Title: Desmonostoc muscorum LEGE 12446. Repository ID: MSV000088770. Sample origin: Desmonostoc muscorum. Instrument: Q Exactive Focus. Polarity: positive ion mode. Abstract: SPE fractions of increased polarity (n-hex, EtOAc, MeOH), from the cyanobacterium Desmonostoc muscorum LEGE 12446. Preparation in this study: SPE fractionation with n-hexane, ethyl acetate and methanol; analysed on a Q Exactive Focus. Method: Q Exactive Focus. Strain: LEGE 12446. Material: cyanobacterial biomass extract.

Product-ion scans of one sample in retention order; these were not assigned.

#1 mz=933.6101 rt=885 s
# mz	relative abundance
655.2740	1000
637.2289	437
656.2734	432
915.5610	393
901.5819	378
830.5687	329
916.5635	239
902.5883	200
623.2852	164
654.2682	151

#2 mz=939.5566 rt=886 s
# mz	relative abundance
939.5601	1000
661.2628	417
629.2368	190
662.2665	113
573.2476	86
630.2402	49
634.3396	43
557.2528	31
574.2517	27
635.3415	17

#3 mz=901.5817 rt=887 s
# mz	relative abundance
901.5749	1000
623.2879	500
591.2607	335
624.2912	168
605.2764	129
592.2635	116
622.2809	95
625.3032	74
606.2836	37
883.5669	34

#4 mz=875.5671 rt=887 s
# mz	relative abundance
875.5675	1000
597.2709	727
553.2810	552
831.5766	442
832.5800	250
598.2750	194
596.2627	191
554.2845	158
552.2728	129
565.2461	86

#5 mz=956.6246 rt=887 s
# mz	relative abundance
956.6252	1000
678.3283	117
609.2688	34
679.3336	29
677.3242	19
887.5645	18
799.5475	13
610.2749	9
888.5655	8
723.9516	8

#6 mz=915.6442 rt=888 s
# mz	relative abundance
637.2642	1000
639.2818	345
638.2697	244
550.2574	165
636.3484	115
506.2698	99
551.2685	98
635.3467	90
576.3233	73
575.3184	72

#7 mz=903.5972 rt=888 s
# mz	relative abundance
625.2646	1000
885.5519	362
626.2680	357
886.5540	257
538.2558	175
607.2532	136
537.2505	132
565.2442	104
581.2766	82
624.2596	76

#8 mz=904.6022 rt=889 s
# mz	relative abundance
625.2644	1000
626.2680	622
886.5547	360
885.5512	292
537.2496	158
538.2563	157
607.2546	151
887.5605	113
627.2721	99
565.2433	87

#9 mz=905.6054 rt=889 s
# mz	relative abundance
626.2685	1000
625.2640	570
627.2722	484
886.5554	444
887.5595	393
538.2534	225
608.2589	151
539.2590	134
888.5578	115
582.2759	109

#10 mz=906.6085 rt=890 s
# mz	relative abundance
627.2722	1000
626.2694	814
887.5591	527
628.2722	384
888.5621	345
625.2688	254
539.2569	213
566.2510	124
609.2621	108
538.2560	104

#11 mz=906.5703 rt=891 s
# mz	relative abundance
627.2834	1000
626.2917	870
887.5594	555
625.2985	374
628.2806	259
888.5579	204
539.2577	193
608.2601	130
538.2565	114
609.2645	83

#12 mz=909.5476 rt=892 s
# mz	relative abundance
631.2526	1000
909.5492	787
632.2558	281
587.2629	141
555.2371	135
613.2418	80
537.2266	64
101.0600	47
588.2658	43

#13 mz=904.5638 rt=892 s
# mz	relative abundance
625.2996	1000
626.3001	536
624.2958	246
886.5567	190
885.5529	159
538.2574	149
627.2900	84
537.2525	80
607.2562	73
887.5727	49

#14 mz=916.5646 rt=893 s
# mz	relative abundance
639.2811	1000
551.2654	780
885.5505	148
916.5663	106
552.2736	95
579.2609	92
607.2548	86
101.9518	82
638.2721	80
71.0301	61

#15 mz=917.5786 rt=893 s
# mz	relative abundance
917.5784	1000
639.2809	927
551.2654	709
640.2850	251
552.2699	219
885.5529	105
579.2593	102
607.2559	77
638.2715	69
830.5732	65

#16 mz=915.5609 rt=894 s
# mz	relative abundance
915.5609	1000
637.2648	213
638.2684	76
550.2597	24
639.2794	19
506.2672	12
575.3226	9
828.5588	9
576.3263	9

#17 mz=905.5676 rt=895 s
# mz	relative abundance
626.3058	1000
625.2992	808
627.3074	306
624.2965	107
886.5628	97
552.2715	60
887.5630	60
723.9200	59
539.2634	51
553.2761	43

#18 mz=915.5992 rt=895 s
# mz	relative abundance
637.2652	1000
638.2698	261
550.2557	137
639.2793	66
636.2889	64
506.2688	63
828.5497	47
551.2605	45

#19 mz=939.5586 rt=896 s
# mz	relative abundance
939.5601	1000
661.2633	427
629.2367	373
662.2673	121
630.2402	109
573.2493	52
69.9150	22
574.2529	18

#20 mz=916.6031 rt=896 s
# mz	relative abundance
639.2812	1000
551.2657	326
579.2603	155
885.5480	147
607.2565	81
101.9532	74
638.2729	69
71.0311	53
552.2726	46

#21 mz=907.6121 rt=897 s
# mz	relative abundance
907.6086	1000
627.3074	393
628.3097	330
626.3033	215
629.2232	86
888.5608	67
625.2991	54
583.2458	46
629.3226	32
630.2332	26

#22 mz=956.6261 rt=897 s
# mz	relative abundance
956.6257	1000
678.3297	124
677.3312	42
679.3355	41
609.2689	29
887.5718	17
659.3228	10
610.2724	9
939.6152	8
938.6293	8

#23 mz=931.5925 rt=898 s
# mz	relative abundance
931.5979	1000
653.2968	586
565.2812	351
551.2652	311
654.3013	181
827.5467	132
566.2865	123
552.2695	103
549.2495	65
828.5500	65

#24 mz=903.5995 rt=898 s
# mz	relative abundance
903.5979	1000
625.3027	260
624.2953	84
626.3061	59

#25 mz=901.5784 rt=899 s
# mz	relative abundance
901.5876	1000
623.2880	450
624.2921	147
622.2875	84
591.2586	79
841.5889	36
605.2671	31
562.2830	29
592.2678	27
713.0141	19

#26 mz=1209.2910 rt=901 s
# mz	relative abundance
1209.2903	1000
1194.2678	9
1195.2777	6

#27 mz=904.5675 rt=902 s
# mz	relative abundance
625.3021	1000
626.3062	590
624.2969	303
627.3083	89
551.2694	57
886.5538	56
885.5591	42

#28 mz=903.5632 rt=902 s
# mz	relative abundance
625.3029	1000
624.2942	343
626.3056	193
551.2662	53
885.5494	52

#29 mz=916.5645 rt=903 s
# mz	relative abundance
639.2812	1000
579.2601	150
885.5520	123
551.2666	96
101.9519	90
607.2551	62
71.0301	62
799.5504	44
638.2742	42

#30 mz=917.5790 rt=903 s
# mz	relative abundance
917.5781	1000
639.2810	947
640.2837	182
579.2596	141
607.2535	94
551.2656	79
885.5469	58
552.2770	58
71.0311	49
638.2783	47

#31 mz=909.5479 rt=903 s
# mz	relative abundance
631.2517	1000
909.5485	747
632.2557	269
587.2625	148
555.2374	123
630.2353	74
537.2272	69
613.2436	62
556.2385	40

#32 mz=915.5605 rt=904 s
# mz	relative abundance
637.2990	1000
636.2930	290
638.2971	248
550.2573	65
551.2612	48
605.2731	42
857.5524	41

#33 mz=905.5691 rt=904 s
# mz	relative abundance
626.3057	1000
625.3008	648
627.3088	277
624.2997	108
886.5642	76
723.8463	58
552.2692	45
887.5623	44

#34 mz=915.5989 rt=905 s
# mz	relative abundance
915.5854	1000
639.2809	430
637.3015	191
579.2592	68
638.2867	60
636.2939	51
885.5530	46
101.9532	33
607.2518	28
551.2659	25

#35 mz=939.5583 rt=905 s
# mz	relative abundance
939.5601	1000
629.2366	447
661.2626	396
662.2648	127
630.2382	113
617.2762	27
69.9151	22
573.2467	22
585.2469	18

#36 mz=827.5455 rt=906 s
# mz	relative abundance
549.2496	1000
550.2527	305
503.2435	159
521.2545	110
61.0275	51
504.2477	45

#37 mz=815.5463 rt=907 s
# mz	relative abundance
815.5459	1000
539.2651	457
538.2573	194
540.2682	135
355.0694	35
59.9181	21

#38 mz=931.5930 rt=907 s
# mz	relative abundance
931.5938	1000
885.5513	753
653.2969	632
886.5551	444
654.2509	256
607.2546	170
593.2768	120
799.5509	93
608.2576	59
800.5533	47

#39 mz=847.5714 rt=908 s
# mz	relative abundance
847.5720	1000
569.2784	213
568.2696	89
570.2825	51

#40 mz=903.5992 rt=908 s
# mz	relative abundance
903.5978	1000
625.3032	266
626.3073	78
624.2946	72
885.5515	20
886.5518	16
723.8951	13
537.2552	11

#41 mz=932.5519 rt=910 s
# mz	relative abundance
653.2974	1000
886.5538	999
885.5516	857
654.2524	844
607.2537	331
655.2554	259
593.2759	229
887.5541	193
608.2563	189
800.5588	144

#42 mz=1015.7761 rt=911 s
# mz	relative abundance
1015.7770	1000
112.8643	48
112.9759	24
112.8554	13
112.9670	7
253.9362	5

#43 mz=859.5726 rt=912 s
# mz	relative abundance
859.5720	1000
827.5461	403
581.2761	311
828.5497	223
549.2501	145
580.2671	76
582.2798	73
553.2830	56
550.2498	43
91.9496	20

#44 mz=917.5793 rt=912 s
# mz	relative abundance
917.5781	1000
639.2812	758
640.2858	196
579.2610	130
551.2645	73
885.5463	66
552.2723	51
101.9532	50
580.2676	42
607.2559	41

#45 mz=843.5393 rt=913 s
# mz	relative abundance
565.2451	1000
503.2439	312
566.2480	309
564.2598	103
504.2471	91
843.5443	81

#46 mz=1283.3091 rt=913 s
# mz	relative abundance
1283.3085	1000
1268.2772	10
1267.2960	6

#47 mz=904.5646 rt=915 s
# mz	relative abundance
625.3022	1000
626.3049	532
624.2989	248
886.5602	137
885.5469	95
607.2568	83
538.2555	81
552.2751	63
627.3127	62
887.5656	48

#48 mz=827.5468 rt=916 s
# mz	relative abundance
549.2497	1000
550.2528	299
503.2439	155
521.2546	116
61.0275	51
504.2470	42

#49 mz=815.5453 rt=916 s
# mz	relative abundance
815.5473	1000
539.2651	446
538.2585	203
536.2646	136
540.2681	128
537.2690	66
59.9181	19

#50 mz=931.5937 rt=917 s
# mz	relative abundance
931.5930	1000
653.2970	640
885.5504	219
654.3022	183
593.2756	126
886.5552	89
607.2538	79
799.5464	56
594.2817	34
608.2584	30

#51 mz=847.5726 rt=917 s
# mz	relative abundance
847.5723	1000
569.2756	229
568.2671	106
570.2784	61
567.2488	29
566.2513	18
504.2516	12
505.2464	10

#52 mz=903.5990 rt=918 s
# mz	relative abundance
903.5969	1000
625.3002	282
624.2955	73
626.2978	69
885.5497	53
886.5538	27
565.2487	24
607.2562	21
538.2577	21
537.2519	18

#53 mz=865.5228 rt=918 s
# mz	relative abundance
587.2266	1000
865.5228	318
588.2297	285

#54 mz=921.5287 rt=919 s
# mz	relative abundance
625.2213	1000
643.2303	744
626.2242	306
644.2345	230
641.2870	151
642.2911	98
903.5173	81
640.2816	54
642.2126	46
904.5178	41

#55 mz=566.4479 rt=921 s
# mz	relative abundance
503.2440	1000
504.2478	809
522.2570	267
521.2555	244
505.2508	175
537.2513	85
538.2543	55
55.9158	54
523.2615	51
477.2589	48

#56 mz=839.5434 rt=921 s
# mz	relative abundance
561.2473	1000
839.5444	546
517.2575	472
562.2504	279
518.2607	112
560.2387	87
795.5554	61

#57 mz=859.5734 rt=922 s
# mz	relative abundance
859.5722	1000
581.2758	412
827.5462	314
828.5505	179
549.2516	151
553.2804	141
582.2793	117
580.2687	103
554.2827	40
550.2555	34

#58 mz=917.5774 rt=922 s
# mz	relative abundance
917.5793	1000
639.2814	783
640.2859	242
579.2609	120
551.2649	95
885.5513	72
607.2545	61
552.2724	45
580.2670	39
886.5566	38

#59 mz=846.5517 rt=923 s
# mz	relative abundance
567.2501	1000
566.2478	868
568.2562	358
504.2474	346
505.2498	276
569.2742	264
565.2457	252
503.2438	139
506.2540	59
63.0276	52

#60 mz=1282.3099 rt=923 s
# mz	relative abundance
1282.3099	1000
1267.2882	12
1268.2885	8

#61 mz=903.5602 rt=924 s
# mz	relative abundance
625.2952	1000
624.2960	310
626.3005	282
885.5527	250
886.5556	118
538.2569	98
565.2497	96
607.2564	90
537.2510	83
599.2416	73

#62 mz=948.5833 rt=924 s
# mz	relative abundance
670.2870	1000
948.5878	627
671.2902	305
520.2468	111
669.2776	94
870.5645	75
902.5900	48
333.2029	45

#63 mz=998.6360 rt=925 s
# mz	relative abundance
998.6369	1000
720.3383	326
939.6223	208
940.6257	104
721.3431	99
660.3172	68
110.9583	56
661.3240	50
111.0701	34
719.3809	23

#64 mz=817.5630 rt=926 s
# mz	relative abundance
817.5616	1000
539.2651	403
538.2573	171
540.2678	84
90.9516	22
59.9181	20

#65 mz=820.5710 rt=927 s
# mz	relative abundance
820.5715	1000
540.2672	674
541.2714	560
539.2628	328
542.2731	125
91.0631	110
538.2595	59
91.0568	37
723.8991	28

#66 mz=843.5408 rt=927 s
# mz	relative abundance
565.2446	1000
503.2438	298
566.2480	296
504.2466	79
843.5409	56

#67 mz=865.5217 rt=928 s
# mz	relative abundance
587.2266	1000
588.2298	304
865.5206	286

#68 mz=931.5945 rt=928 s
# mz	relative abundance
931.5953	1000
653.2972	564
654.3083	155
593.2755	108
885.5524	104
886.5605	64
607.2556	55
799.5455	46
565.2481	34
594.2778	29

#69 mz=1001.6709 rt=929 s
# mz	relative abundance
1001.6683	1000
827.5471	160
828.5503	82
723.3744	71
549.2495	39
724.3810	20
722.3502	19
695.3790	16
932.5768	14
941.6264	12

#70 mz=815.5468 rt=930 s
# mz	relative abundance
815.5463	1000
537.2499	225
538.2554	70
723.9097	40
355.0699	28
597.4270	26
539.2691	26
150.8418	24
560.5290	24
373.3384	24

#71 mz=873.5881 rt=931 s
# mz	relative abundance
873.5879	1000
595.2892	326
827.5464	283
549.2499	137
828.5489	129
567.2966	109
594.2833	90
596.2980	81
97.0655	44
533.2568	44

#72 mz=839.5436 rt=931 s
# mz	relative abundance
561.2474	1000
839.5441	501
517.2577	438
562.2503	312
518.2619	113
560.2418	86
795.5515	53
796.5573	42

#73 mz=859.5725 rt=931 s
# mz	relative abundance
859.5722	1000
581.2758	454
827.5497	128
582.2791	125
580.2677	109
553.2819	90
828.5526	68
549.2485	62
537.2539	34
563.2648	22

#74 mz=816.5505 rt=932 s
# mz	relative abundance
539.2657	1000
538.2581	446
59.9182	48

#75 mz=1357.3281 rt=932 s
# mz	relative abundance
1357.3292	1000
150.8150	53
150.9259	22
1342.3068	14
150.9123	6
1341.2889	6
818.5626	6

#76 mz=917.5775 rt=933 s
# mz	relative abundance
917.5784	1000
639.2809	815
640.2845	228
551.2654	197
579.2618	102
552.2693	97
885.5488	67
638.2719	60
607.2540	53
580.2620	43

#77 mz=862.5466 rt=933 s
# mz	relative abundance
584.2490	1000
585.2539	288
583.2365	89
583.2849	77
582.2868	69
816.5576	54
64.9146	50

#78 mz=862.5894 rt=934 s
# mz	relative abundance
584.2485	1000
585.2532	300
583.2880	103
583.2343	89
582.2827	71
64.9146	51
816.5600	42

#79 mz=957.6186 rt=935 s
# mz	relative abundance
957.6232	1000
679.3246	490
680.3282	151
619.3026	118
620.3083	56
888.5589	32
898.5965	31
610.2657	29
889.5624	28
678.3302	26

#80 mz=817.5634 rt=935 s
# mz	relative abundance
817.5625	1000
539.2643	702
540.2682	311
538.2571	246
90.9516	68
541.2736	55

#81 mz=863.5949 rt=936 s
# mz	relative abundance
584.2474	1000
585.2519	616
586.2565	89
583.2454	82
583.2959	58
817.5615	48
64.9165	47

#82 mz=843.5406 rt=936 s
# mz	relative abundance
565.2446	1000
566.2483	312
503.2441	298
504.2472	83
843.5406	69
564.2382	41

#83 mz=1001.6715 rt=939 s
# mz	relative abundance
1001.6646	1000
827.5466	155
828.5499	65
723.3746	64
549.2517	25
722.3793	20
724.3837	20
932.5621	16
653.2628	15
695.3848	13

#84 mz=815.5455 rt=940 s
# mz	relative abundance
815.5473	1000
537.2515	239
536.2647	109
535.2577	75
538.2539	58
723.9196	10

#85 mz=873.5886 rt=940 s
# mz	relative abundance
873.5878	1000
827.5458	390
595.2919	358
828.5507	212
549.2505	164
567.2958	129
596.2972	107
594.2838	80
97.0654	47
550.2517	41

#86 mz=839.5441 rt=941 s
# mz	relative abundance
561.2474	1000
839.5451	490
517.2577	411
562.2504	279
518.2599	117
583.4852	107
560.2386	95
795.5540	64

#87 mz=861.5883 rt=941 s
# mz	relative abundance
861.5876	1000
584.2471	853
583.2988	426
582.2839	179
829.5604	50
816.5531	49
64.9165	45

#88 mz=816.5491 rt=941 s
# mz	relative abundance
539.2653	1000
538.2573	447
816.5496	357
537.2509	140
59.9181	48

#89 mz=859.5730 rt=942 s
# mz	relative abundance
859.5725	1000
581.2754	377
537.2499	312
580.2679	104
582.2809	96
538.2525	89
536.2422	63
827.5441	58
815.5452	51
519.2399	43

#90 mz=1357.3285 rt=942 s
# mz	relative abundance
1357.3282	1000
150.8150	54
150.9259	20
910.5578	12
1342.2926	10
909.5470	8
1343.3068	6
1341.2958	6
150.9122	5

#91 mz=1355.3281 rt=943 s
# mz	relative abundance
1355.3304	1000
909.5490	27
817.5611	12
1340.3064	11
818.5664	10
1341.2964	9
431.0880	7
355.0703	7
357.0694	5
429.0887	5

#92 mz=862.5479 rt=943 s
# mz	relative abundance
584.2465	1000
583.3018	304
585.2516	297
582.2852	151
64.9166	47
816.5598	40

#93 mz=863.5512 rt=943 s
# mz	relative abundance
584.2455	1000
585.2505	517
586.2544	97
583.2473	86
583.2943	86
817.5604	55
816.5583	45
64.9165	45

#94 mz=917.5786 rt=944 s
# mz	relative abundance
917.5788	1000
639.2813	784
551.2664	285
640.2839	228
552.2703	127
885.5499	100
579.2635	99
607.2530	63
638.2670	53
580.2665	52

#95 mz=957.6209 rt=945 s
# mz	relative abundance
957.6216	1000
679.3242	591
619.3026	154
680.3266	146
888.5618	84
620.3069	73
898.6089	51
610.2693	39
889.5710	37
899.6088	26

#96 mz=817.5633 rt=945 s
# mz	relative abundance
817.5616	1000
539.2649	432
538.2581	158
540.2688	112
90.9516	27
59.9181	20

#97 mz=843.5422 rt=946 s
# mz	relative abundance
565.2447	1000
566.2482	309
503.2442	280
504.2472	77
843.5425	75
564.2374	61

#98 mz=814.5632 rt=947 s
# mz	relative abundance
814.5647	1000
536.2652	991
535.2596	890
537.2526	726
534.2610	63
518.2545	53

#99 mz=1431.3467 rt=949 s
# mz	relative abundance
1431.3473	1000
159.0395	52
158.9283	23
159.1505	22
159.0246	15
1416.3198	12
158.9137	7
159.1357	6
1415.3304	6

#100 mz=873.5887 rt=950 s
# mz	relative abundance
873.5873	1000
827.5460	378
595.2933	342
828.5491	167
549.2493	164
567.2964	125
594.2851	81
596.2962	78
97.0655	46
550.2548	29
